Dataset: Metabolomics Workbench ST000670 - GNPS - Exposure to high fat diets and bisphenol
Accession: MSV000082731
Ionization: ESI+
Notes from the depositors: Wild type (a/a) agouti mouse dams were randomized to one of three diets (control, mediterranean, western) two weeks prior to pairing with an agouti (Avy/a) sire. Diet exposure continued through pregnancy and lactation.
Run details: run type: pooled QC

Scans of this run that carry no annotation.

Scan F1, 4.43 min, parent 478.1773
371.1008:999 355.0694:676 299.0615:601 88.1129:516 297.0819:311 478.1771:238 285.0095:232 223.0631:231 239.0943:172 225.0419:171

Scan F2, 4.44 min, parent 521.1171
299.0611:999 371.1002:746 355.0694:643 225.0426:346 285.0096:341 223.0634:265 239.0948:217 297.0809:198 478.3888:167 478.1742:155

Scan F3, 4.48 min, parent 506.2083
506.2048:999 419.3148:967 489.2180:418 88.1135:390 419.2414:368 149.0237:358 360.3237:323 377.0914:257 489.2773:251 489.3272:251

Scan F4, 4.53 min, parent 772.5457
772.5473:999 360.3230:729 184.0725:154 697.6555:52

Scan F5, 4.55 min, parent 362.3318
339.3449:999 362.3296:881 322.3191:214 304.3070:129 340.3473:34 338.2660:29 297.3325:23 283.2869:22

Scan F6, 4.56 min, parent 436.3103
436.3089:999 394.2983:484 149.0222:399 391.2840:332 167.0333:82 279.1589:70 392.2805:64 396.3921:55 412.3089:54 376.2853:45

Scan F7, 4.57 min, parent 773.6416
436.3080:999 413.2654:816 773.6407:597 750.5959:140 184.0725:129 394.2985:84 454.3174:44 496.3636:27 435.4038:24 185.0768:23

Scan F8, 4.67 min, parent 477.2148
417.1589:999 335.1773:518 361.0965:344 279.1145:255 271.2049:179 223.0513:152 305.0341:139 215.1427:96 477.2169:40 243.1740:36

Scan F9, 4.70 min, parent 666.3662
621.3079:999 666.3649:838 509.1826:124 565.2452:78 453.1205:37 433.1521:24 335.1760:22 279.1129:21

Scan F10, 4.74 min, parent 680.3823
643.2888:999 621.3077:911 59.0625:271 509.1821:174 565.2438:127 622.3107:60 453.1195:38 335.1752:36 60.0821:30 678.1896:30

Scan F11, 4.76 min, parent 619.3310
509.1839:999 565.2465:997 453.1218:331 223.0512:302 279.1137:147 397.0617:84 335.1749:84 271.2041:67 241.0601:49 215.1421:39

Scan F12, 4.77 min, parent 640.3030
623.3127:999 511.1894:253 567.2517:253 510.1869:151 622.3114:100 566.2489:73 455.1275:51 454.1244:45 336.1792:36 337.1822:29

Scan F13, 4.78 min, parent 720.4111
661.5239:999 720.4114:847 184.0721:639 624.3182:132 100.1123:65 661.2678:64 621.3090:62 568.2476:26 511.1913:25 512.1858:21

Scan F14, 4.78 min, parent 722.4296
722.4257:999 621.3085:548 102.1284:207 509.1829:38 565.2473:31 720.4107:29 720.5704:17 661.5252:17

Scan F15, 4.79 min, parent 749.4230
722.4254:999 621.3071:640 129.1015:260 509.1849:58 87.0557:47 565.2481:29 643.2918:28 453.1204:20

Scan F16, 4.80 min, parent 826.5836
826.5880:999 780.5494:887 798.5613:854 808.5764:697 184.0722:432 185.0760:23

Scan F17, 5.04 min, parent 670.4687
666.3671:999 621.3082:904 670.4684:398 509.1843:106 565.2435:90 653.4399:68 625.4126:63 385.2937:53 653.4747:52 519.3618:45

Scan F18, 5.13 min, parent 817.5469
688.3953:999 725.5568:424 632.3319:406 184.0729:346 744.4570:320 576.2670:267 219.1740:248 757.5374:170 697.5223:159 800.5207:150

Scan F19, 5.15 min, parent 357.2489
279.0947:999 219.0580:580 195.0198:297 149.0239:251 201.0560:172 279.1102:135 236.2380:135 173.0523:133 190.9767:130 195.0566:94

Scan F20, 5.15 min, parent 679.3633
679.3600:999 59.0627:131 184.0730:126 186.0782:67 185.0769:52 279.0958:35 216.9797:31 676.5469:27 219.0579:27 198.9636:19

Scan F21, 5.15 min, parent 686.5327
675.5397:999 679.3606:747 184.0720:739 638.4526:358 679.5500:323 514.4573:166 676.5517:113 679.3990:101 185.0763:79 686.5290:77

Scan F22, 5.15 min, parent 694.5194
675.5399:999 638.4480:626 679.3607:558 184.0728:452 492.4745:451 474.4645:430 514.4567:398 579.5345:352 694.5144:306 679.5434:110

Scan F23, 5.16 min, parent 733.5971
675.5415:999 184.0731:324 733.5965:129 694.5201:28

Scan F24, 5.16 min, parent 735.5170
675.5396:999 184.0734:401 677.5477:223 733.5923:110 697.5248:78 638.4559:68 694.5200:55 617.1739:35 185.0756:32 616.1751:30

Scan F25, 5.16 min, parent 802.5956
784.5829:999 802.5925:599 184.0728:212 675.5445:22 694.5156:21

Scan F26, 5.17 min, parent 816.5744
816.5708:999 784.5797:480 184.0724:210 802.5872:165 758.5651:35 694.5175:29 756.5478:27 798.5607:22 695.0173:11

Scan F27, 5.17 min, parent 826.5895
826.5870:999 808.5812:700 816.5729:315 184.0726:209 767.5136:38 758.5659:27 694.5132:24 436.3406:22 643.5163:16 784.5862:14

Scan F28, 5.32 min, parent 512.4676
149.0232:999 512.4656:786 391.2828:175 167.0332:72 279.1578:54 85.0323:32 327.2044:32 279.1113:22 121.0287:22

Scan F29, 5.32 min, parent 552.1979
512.4666:999 371.1002:675 223.0630:671 445.1192:528 355.0702:491 299.0613:447 552.1956:408 225.0421:301 429.0872:277 359.0275:196

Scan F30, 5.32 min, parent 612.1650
355.0680:999 299.0614:958 297.0821:575 612.1589:556 223.0638:451 371.1000:257 225.0426:240 595.1320:214 512.4650:164 373.0814:130

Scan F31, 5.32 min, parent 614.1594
299.0619:999 355.0685:545 614.1572:438 612.1635:411 297.0812:347 223.0619:304 595.1417:221 357.0672:211 597.1321:209 301.0591:185

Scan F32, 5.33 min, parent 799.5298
799.5259:999 778.5333:769 184.0722:171 678.4985:56 219.1742:24 680.4292:21 503.2905:20 444.2143:19 217.1591:16

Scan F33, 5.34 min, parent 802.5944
799.5224:999 802.5886:730 784.5822:488 778.5331:218 184.0731:200 444.2191:44 680.4288:39 650.4225:37 723.5422:31 740.4653:28

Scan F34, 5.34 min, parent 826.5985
808.5806:999 826.5892:948 184.0734:377 784.5810:375 802.5884:354 799.5275:236 802.5298:108 778.5348:74 802.4906:45 821.5005:27

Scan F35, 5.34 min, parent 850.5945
850.5860:999 808.5828:838 826.5915:591 832.5768:522 184.0731:366 784.5779:120 802.5844:70 799.5244:58 802.5342:31 826.4673:24

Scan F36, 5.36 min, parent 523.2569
523.2612:999 159.0798:493 159.0202:105 215.0830:102 131.0856:77 253.1228:66 107.0492:40 144.0557:33 147.0810:27 131.0486:24

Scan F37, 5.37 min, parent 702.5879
184.0733:999 185.0763:203 684.5500:37 700.3134:26 124.9997:20

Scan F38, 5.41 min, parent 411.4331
388.3556:999 366.3736:548 411.4314:388 349.3434:180 331.3352:58 352.3537:52 371.3197:34 407.4330:32 366.2475:30 59.0612:30

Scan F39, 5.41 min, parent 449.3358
59.0623:999 449.3381:723 388.3561:370 411.4377:313 366.3740:252 388.3694:70 352.3462:63 371.3131:58 149.0217:52 85.1032:42

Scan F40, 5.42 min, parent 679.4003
679.3934:999 184.0720:154 340.3563:137 59.0625:86 621.3450:48 185.0759:38 492.4030:23 449.3573:14 186.0759:12 492.4472:9

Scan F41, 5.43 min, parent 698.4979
698.4969:999 653.4376:256 689.5566:208 119.0851:125 184.0727:59 519.3668:27 385.2942:21 515.4615:10 533.3749:10 413.3271:9

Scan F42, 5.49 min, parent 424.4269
59.0628:999 424.4226:438 407.3378:187 239.1465:174 250.2512:93 198.9684:91 389.3795:67 89.0611:63 216.9732:63 258.0361:57

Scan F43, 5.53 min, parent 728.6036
184.0732:999 185.0766:94

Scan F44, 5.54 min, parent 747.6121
728.5757:999 689.5577:626 184.0731:584 747.6031:286 727.5732:143 728.5174:126 185.0765:39 669.4495:27

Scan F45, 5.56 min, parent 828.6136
828.6035:999 810.5975:684 826.5358:443 808.5836:273 184.0730:268 826.5877:207 643.4652:112 767.4603:79 769.4671:37 645.4775:30

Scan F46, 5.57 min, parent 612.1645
355.0715:999 299.0609:910 612.1672:822 445.3689:814 428.3623:808 297.0817:425 223.0630:354 307.3019:281 595.1349:270 373.0749:234

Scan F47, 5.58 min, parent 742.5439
730.5352:999 184.0731:535 742.5403:501 683.4756:37

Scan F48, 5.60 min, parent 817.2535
802.5422:999 219.1748:421 220.1771:152 730.5347:142 619.4658:110 743.4608:106 817.2552:74 780.5519:65 785.5250:56 800.5182:45

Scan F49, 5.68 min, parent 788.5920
730.5375:999 752.5189:693 788.5941:336 184.0730:194 693.4443:149 569.4525:133 547.4719:43

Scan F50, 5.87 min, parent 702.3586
184.0722:999 125.0008:28

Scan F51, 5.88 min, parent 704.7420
184.0729:999 185.0754:304 686.5659:95 702.3229:59 124.9998:57 184.9601:53 86.0974:22 184.8500:21

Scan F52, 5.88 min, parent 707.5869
184.0729:999 707.5837:542 185.0755:273 704.5757:81 186.0776:72 124.9997:53 686.5616:23

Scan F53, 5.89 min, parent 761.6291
703.5718:999 725.5523:501 666.4805:273 184.0723:267 542.4880:213

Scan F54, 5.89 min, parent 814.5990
756.5512:999 703.5714:521 184.0725:296 814.6016:228 761.6048:90 761.5327:21 806.5698:21

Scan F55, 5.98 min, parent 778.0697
768.5505:999 184.0728:711 756.5515:538 595.4672:163 719.4622:162 757.5553:128 185.0757:51 573.4860:31 146.9807:21

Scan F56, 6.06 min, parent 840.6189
782.5671:999 840.6163:320 832.5815:276 184.0726:177

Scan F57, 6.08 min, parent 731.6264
184.0735:999 185.0763:293 186.0774:111 713.5815:40 729.2524:25

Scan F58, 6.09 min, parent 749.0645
731.5938:999 184.0733:492 749.0643:419 185.0765:150 546.5203:110 528.5138:106 547.5266:80 529.5160:79 186.0770:52 708.4604:32

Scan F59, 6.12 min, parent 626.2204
626.2119:999 371.0996:862 299.0594:785 355.0695:727 223.0640:411 297.0802:409 445.1158:406 429.0884:331 519.1370:265 359.0262:209

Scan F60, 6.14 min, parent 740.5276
740.5351:999 599.5006:649 184.0729:497 732.5469:475
